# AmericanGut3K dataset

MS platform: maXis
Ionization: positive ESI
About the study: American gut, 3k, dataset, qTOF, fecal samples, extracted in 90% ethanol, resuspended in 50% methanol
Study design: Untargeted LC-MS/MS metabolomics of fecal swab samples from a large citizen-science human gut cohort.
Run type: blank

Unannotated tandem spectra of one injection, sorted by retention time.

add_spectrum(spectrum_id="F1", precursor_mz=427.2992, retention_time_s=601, ms2=[(80.9429,0.05),(85.1034,0.04),(90.9751,0.20),(97.1018,0.05),(111.1152,0.03),(190.9057,0.05),(251.0334,0.06),(258.8911,0.05),(289.0971,0.03),(290.1423,0.03),(341.1991,0.03),(408.3820,0.03),(424.4475,0.04),(425.1633,0.04),(425.2633,0.03),(425.6504,0.04),(427.3011,1.00)])

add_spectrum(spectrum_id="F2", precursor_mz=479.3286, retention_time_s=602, ms2=[(90.9802,0.05),(98.9832,0.10),(124.9348,0.08),(147.9962,0.04),(170.0470,0.04),(188.9531,0.05),(227.1953,0.11),(235.0503,0.05),(244.0481,0.04),(257.2628,0.04),(268.1802,0.04),(278.1080,0.05),(311.1325,0.07),(435.0317,0.05),(435.6870,0.04),(476.2833,0.06),(477.2885,0.08),(479.3251,1.00)])

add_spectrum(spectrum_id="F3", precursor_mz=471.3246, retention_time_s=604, ms2=[(80.9470,0.03),(133.0906,0.03),(196.0655,0.04),(208.9143,0.03),(269.1743,0.04),(271.2365,0.03),(301.0002,0.03),(304.9755,0.04),(305.0929,0.03),(311.1670,0.03),(346.0266,0.03),(358.9927,0.04),(425.3322,0.05),(427.6922,0.05),(453.3157,0.04),(468.3475,0.09),(469.3093,0.08),(471.3293,1.00)])

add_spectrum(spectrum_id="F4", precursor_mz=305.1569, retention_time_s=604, ms2=[(80.9486,0.05),(113.0584,0.11),(212.8967,0.05),(237.9998,0.04),(261.1920,0.06),(303.1501,0.14),(303.3117,0.03),(305.1591,1.00)])

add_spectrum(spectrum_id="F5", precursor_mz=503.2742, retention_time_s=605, ms2=[(135.1204,0.41),(168.0778,0.52),(186.9112,0.50),(200.9536,0.34),(241.1168,0.57),(242.8621,0.52),(246.2467,0.32),(302.0083,0.41),(365.1422,0.32),(399.2392,1.00),(411.1805,0.34),(411.2544,0.41),(418.9789,0.34),(457.2778,0.59),(485.3481,0.34),(501.2826,0.39),(501.3424,0.66),(501.4033,0.43)])

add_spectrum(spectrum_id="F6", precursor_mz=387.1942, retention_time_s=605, ms2=[(89.0590,0.06),(216.9254,0.05),(218.9282,0.04),(219.0066,0.08),(219.1802,0.03),(249.0352,0.03),(283.1298,0.04),(319.2186,0.03),(325.2473,0.05),(339.0292,0.04),(341.1909,0.15),(362.8250,0.04),(372.2275,0.05),(381.4708,0.05),(382.1859,0.05),(385.2533,0.36),(385.2941,0.08),(387.1971,1.00)])

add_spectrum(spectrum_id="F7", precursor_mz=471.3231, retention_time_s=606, ms2=[(80.9491,0.04),(87.0397,0.06),(168.0440,0.04),(191.0661,0.03),(191.2328,0.06),(302.0361,0.03),(304.9789,0.05),(306.9406,0.05),(409.2645,0.08),(432.9822,0.04),(468.7846,0.04),(469.1976,0.05),(469.2381,0.03),(469.3152,0.04),(469.5450,0.05),(471.3270,1.00)])

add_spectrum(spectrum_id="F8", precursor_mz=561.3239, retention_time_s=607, ms2=[(85.1003,0.05),(133.0877,0.08),(217.0133,0.06),(218.0917,0.05),(252.2655,0.05),(282.2792,0.11),(288.0577,0.06),(349.8922,0.05),(401.2166,0.12),(505.1592,0.06),(515.3103,0.08),(518.5680,0.05),(546.8814,0.06),(558.3425,0.05),(559.1266,0.07),(559.3820,1.00),(559.5172,0.51),(561.3226,0.98)])

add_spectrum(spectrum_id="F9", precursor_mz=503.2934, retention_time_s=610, ms2=[(107.9690,0.67),(162.9068,0.49),(184.8887,0.38),(223.9986,0.56),(260.3002,0.56),(263.1758,0.56),(324.7984,0.46),(399.2244,0.92),(445.2966,0.52),(457.2715,0.57),(458.2776,0.52),(498.9401,0.56),(500.2920,0.36),(500.3965,0.36),(500.4766,0.48),(501.2101,0.36),(501.3356,1.00),(501.3690,0.61)])

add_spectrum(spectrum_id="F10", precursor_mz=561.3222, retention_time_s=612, ms2=[(222.9866,0.08),(281.2972,0.06),(282.2834,0.08),(327.3370,0.06),(382.7553,0.05),(391.1629,0.05),(449.2116,0.05),(478.9670,0.05),(515.2406,0.05),(515.3380,0.08),(516.3211,0.07),(519.2786,0.05),(558.4385,0.07),(559.1317,0.13),(559.3831,0.95),(559.4752,0.06),(559.5198,0.60),(561.3214,1.00)])

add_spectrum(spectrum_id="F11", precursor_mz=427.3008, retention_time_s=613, ms2=[(149.0535,0.08),(162.9985,0.05),(175.1512,0.04),(190.8984,0.07),(226.9569,0.05),(359.2200,0.04),(376.9448,0.04),(425.2543,0.05),(427.3049,1.00)])

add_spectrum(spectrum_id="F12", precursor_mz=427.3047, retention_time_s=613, ms2=[(90.9755,0.11),(95.0849,0.06),(183.0982,0.04),(190.9767,0.07),(208.9081,0.04),(284.8181,0.06),(327.1616,0.06),(339.1756,0.04),(359.1090,0.05),(369.2328,0.05),(380.3090,0.07),(390.2314,0.06),(424.4750,0.08),(425.1714,0.04),(425.3600,0.05),(425.4968,0.05),(427.3015,1.00)])

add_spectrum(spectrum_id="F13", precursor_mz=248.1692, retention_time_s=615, ms2=[(124.0196,0.05),(124.0869,1.00),(125.0891,0.07),(126.0350,0.03),(165.1127,0.06),(189.1155,0.02),(190.1160,0.05),(200.8571,0.04),(206.1419,0.06),(207.1438,0.03),(248.1685,0.14)])

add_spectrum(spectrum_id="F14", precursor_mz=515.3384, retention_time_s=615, ms2=[(174.0270,0.60),(226.9594,0.46),(244.8476,0.52),(271.9399,0.50),(278.7998,0.38),(283.2538,0.58),(290.9604,0.60),(432.2902,0.46),(445.1738,0.87),(445.2330,0.48),(448.2852,0.52),(469.3221,1.00),(486.7464,0.75),(507.8172,0.46),(512.5221,0.42),(513.3455,1.00),(513.3845,0.85),(513.5127,0.50)])

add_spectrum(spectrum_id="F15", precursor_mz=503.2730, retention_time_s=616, ms2=[(82.9466,0.32),(117.0900,0.31),(137.1402,0.42),(166.0480,0.22),(272.9557,0.21),(278.0345,0.28),(292.2360,0.21),(327.8800,0.31),(365.1059,0.26),(399.2245,0.35),(404.9673,0.23),(420.0035,0.36),(457.2838,1.00),(461.0393,0.32),(461.9427,0.25),(501.2955,0.34),(501.3448,0.32),(501.3968,0.38)])

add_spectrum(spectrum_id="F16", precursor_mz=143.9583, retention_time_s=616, ms2=[(80.9390,0.04),(117.9796,0.03),(121.9657,1.00),(122.9729,0.05),(131.9627,0.13)])

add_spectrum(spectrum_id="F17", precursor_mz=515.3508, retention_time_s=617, ms2=[(221.0872,0.04),(256.2602,0.05),(297.0637,0.05),(303.8721,0.03),(308.9491,0.07),(313.1072,0.04),(336.8080,0.03),(343.2318,0.05),(351.0039,0.04),(356.9980,0.04),(427.7344,0.04),(431.3270,0.04),(454.9795,0.04),(473.5180,0.05),(512.5048,0.04),(513.3584,0.05),(513.8149,0.04),(515.3561,1.00)])

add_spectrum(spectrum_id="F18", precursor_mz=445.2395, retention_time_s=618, ms2=[(90.9764,0.07),(107.9638,0.05),(154.0568,0.03),(175.1003,0.05),(216.9224,0.06),(261.0669,0.05),(309.2074,0.04),(314.9633,0.03),(321.2317,0.05),(324.7001,0.08),(361.0821,0.05),(389.2678,0.07),(404.9809,0.05),(420.9995,0.08),(443.2146,0.04),(443.3026,0.29),(443.3431,0.15),(445.2377,1.00)])

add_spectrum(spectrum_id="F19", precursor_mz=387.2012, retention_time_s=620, ms2=[(78.9560,0.04),(82.9328,0.03),(216.9227,0.03),(252.8734,0.04),(258.9336,0.04),(283.1596,0.05),(288.9408,0.03),(304.9832,0.05),(322.9780,0.04),(341.1995,0.03),(342.1315,0.05),(381.8607,0.04),(384.9725,0.03),(385.1565,0.04),(385.1741,0.05),(385.2494,0.30),(385.2845,0.10),(387.2020,1.00)])

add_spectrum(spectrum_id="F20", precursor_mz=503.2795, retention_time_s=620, ms2=[(133.1025,0.05),(154.0494,0.04),(155.0963,0.07),(170.9435,0.05),(179.0275,0.05),(241.1021,0.03),(297.1439,0.04),(336.0975,0.05),(378.3080,0.07),(380.9961,0.06),(395.3176,0.04),(416.9768,0.04),(460.1834,0.05),(466.9383,0.05),(500.3566,0.08),(501.3347,0.04),(501.3780,0.11),(503.2825,1.00)])

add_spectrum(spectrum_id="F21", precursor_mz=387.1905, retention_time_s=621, ms2=[(80.9474,0.29),(90.9685,0.13),(139.0712,0.16),(149.0102,0.15),(181.9462,0.20),(194.1187,0.17),(216.9197,0.11),(246.0366,0.18),(282.0028,0.17),(318.9816,0.15),(327.2076,0.19),(341.1876,0.85),(362.0617,0.12),(371.2290,0.39),(384.4455,0.18),(385.2136,0.14),(385.2592,1.00),(385.3893,0.14)])

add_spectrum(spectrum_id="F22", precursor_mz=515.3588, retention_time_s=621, ms2=[(115.0758,0.06),(137.0594,0.04),(223.1681,0.04),(295.0880,0.04),(300.8619,0.04),(309.7664,0.04),(336.7956,0.05),(344.2200,0.05),(402.7592,0.04),(411.2021,0.06),(411.2785,0.05),(414.3127,0.07),(467.3515,0.05),(469.3332,0.07),(513.2786,0.07),(513.3604,0.05),(513.3895,0.05),(515.3564,1.00)])

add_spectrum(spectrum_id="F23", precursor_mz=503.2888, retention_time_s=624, ms2=[(148.9802,0.05),(200.9487,0.04),(227.0849,0.04),(341.2030,0.03),(345.1777,0.05),(358.1541,0.03),(359.2143,0.04),(390.1967,0.02),(398.8254,0.02),(436.0167,0.05),(437.2261,0.04),(457.2673,0.03),(463.0030,0.08),(500.3111,0.05),(501.3358,0.23),(501.3981,0.03),(503.2844,1.00)])

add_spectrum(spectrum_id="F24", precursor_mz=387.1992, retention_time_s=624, ms2=[(319.0776,0.03),(341.1902,0.16),(341.9735,0.05),(353.2894,0.04),(365.9965,0.03),(372.2428,0.09),(385.2540,0.28),(387.1985,1.00)])

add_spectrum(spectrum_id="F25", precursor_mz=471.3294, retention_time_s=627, ms2=[(87.0429,0.04),(90.9785,0.04),(134.9958,0.05),(168.1878,0.04),(187.0972,0.02),(273.2428,0.02),(300.8040,0.03),(337.9901,0.02),(423.3447,0.06),(424.3329,0.02),(434.3345,0.02),(468.2346,0.03),(469.0932,0.02),(469.1858,0.02),(469.3057,0.07),(469.3394,0.03),(471.3344,1.00)])

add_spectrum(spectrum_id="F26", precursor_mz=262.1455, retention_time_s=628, ms2=[(80.9464,0.46),(92.9840,0.71),(124.0856,0.78),(147.0834,0.83),(178.1224,1.00)])

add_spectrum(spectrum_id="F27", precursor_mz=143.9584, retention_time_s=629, ms2=[(102.9588,0.04),(117.9792,0.05),(119.9579,0.03),(121.9663,1.00),(131.9628,0.13),(132.9624,0.03),(133.9757,0.03)])

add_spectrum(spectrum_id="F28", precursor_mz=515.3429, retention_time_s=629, ms2=[(85.1013,0.64),(96.9195,0.53),(103.0401,0.53),(113.0568,0.40),(133.0888,0.47),(159.0077,0.50),(176.9673,0.36),(216.9306,0.53),(242.9385,0.41),(286.9845,0.36),(309.1937,0.36),(445.1637,0.47),(461.4457,0.43),(469.3190,0.52),(476.9611,0.41),(499.3399,0.48),(512.3806,0.38),(513.3229,1.00)])

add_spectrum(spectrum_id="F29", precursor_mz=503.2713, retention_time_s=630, ms2=[(168.0676,0.33),(175.1006,0.33),(195.0967,0.31),(205.0906,0.23),(205.1435,0.51),(264.9838,0.23),(312.8268,0.32),(332.9750,0.25),(339.1713,0.32),(367.0966,0.21),(384.9355,0.21),(387.2499,0.35),(435.2232,0.26),(457.2744,1.00),(458.2748,0.48),(464.9676,0.19),(481.9256,0.29),(501.3025,0.36)])

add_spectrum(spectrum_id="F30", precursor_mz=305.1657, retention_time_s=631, ms2=[(181.0719,0.70),(218.0787,1.00),(218.8971,0.70),(241.1171,0.81),(303.1037,0.85),(303.1260,0.81),(303.1647,0.70)])
